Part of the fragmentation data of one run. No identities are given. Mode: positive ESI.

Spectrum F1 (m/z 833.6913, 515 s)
184.073|9
185.075|2
313.273|6
314.275|4
397.365|5
398.368|5
634.648|6
635.588|3
635.651|10
636.598|22
636.653|28
652.649|5
652.673|3
653.657|22
654.662|81
671.670|2
687.624|7
815.702|3
816.711|100

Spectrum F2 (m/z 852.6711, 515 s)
184.073|3
425.395|10
493.386|6
603.528|2
672.658|5
711.623|100
834.714|13
844.673|4

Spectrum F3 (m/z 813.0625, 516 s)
184.074|8
252.270|3
264.269|32
282.279|3
602.621|2
614.619|15
616.636|3
632.631|49
633.638|2
650.641|6
794.681|100
795.682|7

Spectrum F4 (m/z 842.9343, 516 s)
184.074|100
185.076|9
264.268|8
632.631|3
644.629|26
646.650|4
661.666|2
662.641|30
679.674|2
680.674|12
687.623|3
780.613|2
817.711|4
818.709|5
824.693|76
839.689|9
840.690|11

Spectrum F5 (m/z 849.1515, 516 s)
184.074|33
185.078|10
186.079|14
187.083|2
493.369|2
504.337|7
562.418|6
614.613|3
661.605|5
662.612|3
662.654|2
663.615|4
664.655|3
669.654|3
679.000|5
790.618|2
831.660|2
831.718|2
845.666|2
845.932|5
846.688|3
849.159|100

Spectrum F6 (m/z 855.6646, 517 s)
184.073|15
661.615|3
683.593|5
713.639|6
714.642|69
807.585|7
817.705|2
820.700|2
838.702|2
839.690|3
840.698|2
844.671|55
845.674|3
847.693|2
855.664|100

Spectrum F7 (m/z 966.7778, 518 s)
184.071|3
280.265|8
282.278|59
308.294|33
310.313|1
561.523|15
587.536|31
589.552|7
698.518|2
700.524|11
726.558|2
772.622|3
867.649|2
870.646|3
870.693|6
906.575|1
907.598|1
966.784|100

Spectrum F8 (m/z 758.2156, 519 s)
73.047|1
125.002|1
147.066|2
184.073|11
207.032|1
221.083|3
265.016|1
281.049|17
295.093|1
326.961|1
339.288|8
341.017|7
355.066|5
364.262|1
367.320|7
369.331|2
390.273|1
392.286|2
395.356|2
415.032|6
420.321|3
429.086|10
503.104|12
601.516|1
617.552|1
617.581|3
740.596|2
758.215|100

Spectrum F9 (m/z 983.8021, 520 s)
184.072|4
264.266|3
280.263|14
282.278|41
308.294|25
561.522|14
587.537|29
589.550|8
646.638|3
698.506|4
700.522|6
726.537|4
789.614|25
808.703|3
896.701|4
966.779|100
983.801|14

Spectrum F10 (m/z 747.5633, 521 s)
59.064|11
184.072|55
185.075|9
341.301|2
605.529|4
605.557|4
606.550|100
730.581|4

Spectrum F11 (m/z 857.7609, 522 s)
184.074|3
264.269|7
265.272|4
292.300|5
293.303|4
647.648|8
658.645|8
659.648|39
661.663|6
676.655|8
677.659|48
695.671|5
839.708|100

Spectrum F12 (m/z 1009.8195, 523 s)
184.073|13
306.279|10
308.294|34
310.310|4
587.535|22
589.548|7
724.528|3
726.539|7
815.693|100
894.683|4
992.797|58
1009.810|10

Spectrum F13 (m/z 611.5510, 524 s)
71.087|2
268.016|2
314.282|7
326.275|3
327.294|10
338.276|3
339.287|30
340.294|36
341.301|13
576.478|2
576.501|8
576.529|5
593.548|100
611.560|14

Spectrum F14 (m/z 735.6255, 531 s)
59.064|4
184.073|76
185.077|13
282.279|100
339.289|92
341.305|3
607.562|3
700.523|10
718.534|86

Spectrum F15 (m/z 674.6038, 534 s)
268.298|5
389.302|100
565.528|3
657.548|3
657.583|21
674.596|43

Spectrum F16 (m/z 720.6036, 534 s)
184.072|7
263.233|2
265.253|2
342.302|2
343.318|1
407.312|2
409.316|1
418.333|1
421.329|23
423.345|18
435.342|1
437.351|1
447.349|2
533.437|1
547.468|6
549.481|9
575.496|3
579.527|3
587.488|2
601.512|25
605.545|21
615.545|3
647.553|1
685.598|2
703.575|2
703.613|5
718.296|2
720.606|100

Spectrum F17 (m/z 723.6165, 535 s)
59.061|17
323.223|67
341.234|10
379.248|6
397.258|6
603.505|3
607.476|3
608.548|3
663.516|100
705.523|3
706.488|5
723.619|50

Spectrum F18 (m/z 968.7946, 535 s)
184.074|9
282.277|85
307.297|4
308.289|2
310.309|12
327.074|6
344.114|2
561.515|9
562.543|2
589.552|42
590.448|5
607.562|9
608.460|3
700.519|15
774.621|12
870.695|30
908.636|3
909.632|2
909.715|3
910.703|2
910.731|4
933.787|2
968.795|100

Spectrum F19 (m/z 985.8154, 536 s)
282.277|73
307.297|5
310.307|10
561.522|5
589.552|45
700.522|14
968.797|100
985.828|12

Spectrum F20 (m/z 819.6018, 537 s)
116.968|5
184.073|50
185.076|9
186.078|3
195.035|100
622.613|3
634.580|4
640.627|3
761.585|10
819.591|10

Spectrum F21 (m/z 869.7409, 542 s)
146.983|1
184.073|23
664.635|1
683.587|1
684.597|1
685.598|1
686.611|2
689.659|1
711.614|1
806.636|1
807.574|1
807.613|1
810.599|4
835.615|1
843.732|1
844.676|10
845.670|1
846.697|1
847.684|2
848.669|1
848.704|2
858.697|1
865.715|3
866.659|13
867.651|1
869.731|100

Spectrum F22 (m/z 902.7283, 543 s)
184.074|14
185.074|2
573.486|3
605.474|2
631.487|2
687.685|2
705.689|3
717.667|14
844.669|97
867.742|16
885.752|8
898.718|4
902.729|100

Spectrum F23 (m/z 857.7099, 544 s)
184.074|12
185.077|1
715.655|2
716.656|41
839.698|1
857.704|100

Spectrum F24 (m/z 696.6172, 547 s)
265.253|2
395.316|1
397.330|38
409.331|4
423.345|55
425.361|2
563.505|3
577.515|57
591.531|5
661.599|4
679.584|2
696.611|100

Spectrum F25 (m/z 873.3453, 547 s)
86.098|4
125.000|8
184.073|100
184.963|3
185.076|17
608.460|3
609.464|2
869.902|4
870.907|9

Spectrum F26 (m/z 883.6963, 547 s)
184.073|13
689.640|2
711.620|9
835.613|14
872.703|100
873.702|7
874.710|2
883.694|14

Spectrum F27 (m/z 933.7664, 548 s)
184.073|6
874.706|18
875.714|100
894.685|3
895.688|4
933.766|23

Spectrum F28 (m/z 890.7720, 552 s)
573.484|48
575.499|45
577.513|4
591.494|4
599.500|12
601.514|54
603.530|4
617.502|2
619.515|2
837.729|6
855.739|100
873.741|19
890.772|61

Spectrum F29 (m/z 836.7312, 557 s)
491.408|4
515.402|1
521.451|2
523.464|2
537.446|8
547.481|1
549.483|27
551.499|3
563.462|45
565.479|24
577.515|5
591.498|9
621.490|1
649.509|1
651.535|1
653.590|1
777.587|4
793.606|2
819.696|8
836.721|100

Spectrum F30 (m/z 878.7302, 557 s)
339.289|1
504.341|1
545.451|1
547.467|1
549.484|13
561.483|5
563.477|1
563.502|2
573.489|2
575.498|9
577.515|12
579.457|7
587.497|10
589.519|8
601.517|1
603.541|2
605.475|17
607.488|11
633.497|1
633.521|1
689.645|2
695.640|1
819.633|2
825.731|1
843.739|19
861.700|1
861.738|3
878.738|100

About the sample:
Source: Mus musculus
Run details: time: 36 weeks of age; genotype: wild type; treatment: control diet; material: sciatic nerve; strain: BL6 (C57BL/6J); method: QTOF positive mode
Dataset: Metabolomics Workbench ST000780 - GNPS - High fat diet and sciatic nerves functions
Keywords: Metabolomics Workbench, ST000780, MS analysis
